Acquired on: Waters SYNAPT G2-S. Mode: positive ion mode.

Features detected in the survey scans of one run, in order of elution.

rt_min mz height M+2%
7.02 799.201 4.0e2 -
7.03 182.187 5.0e2 -
7.03 176.069 4.2e2 -
7.03 687.168 5.7e2 -
7.06 427.061 5.1e2 -
7.06 907.204 4.6e2 -
7.06 214.247 3.8e2 -
7.08 611.163 4.0e2 -
7.09 550.606 3.9e2 -
7.10 104.999 7.9e2 -
7.10 910.210 4.6e2 -
7.10 1130.264 4.1e2 -
7.10 980.234 7.1e2 -
7.10 949.242 4.3e2 -
7.12 833.188 5.9e2 -
7.12 982.228 5.7e2 -
7.12 134.025 3.8e2 -
7.13 459.458 5.0e2 -
7.14 1054.243 4.8e2 -
7.15 337.080 4.1e2 -
7.15 238.020 4.2e2 -
7.15 949.252 4.0e2 -
7.15 295.121 4.0e2 -
7.16 908.206 7.4e2 -
7.16 337.085 7.9e2 -
7.16 361.081 5.8e2 -
7.16 113.107 5.5e2 -
7.16 1056.246 5.0e2 -
7.16 145.028 4.5e2 -
7.16 263.049 4.1e2 -
7.17 161.049 4.2e2 -
7.17 411.100 4.6e2 -
7.17 238.016 3.8e2 -
7.18 240.261 3.9e2 -
7.18 337.082 5.7e2 -
7.18 130.132 5.3e2 -
7.19 163.038 7.7e2 -
7.19 834.210 5.1e2 -
7.19 710.172 4.4e2 -
7.19 354.158 4.4e2 -
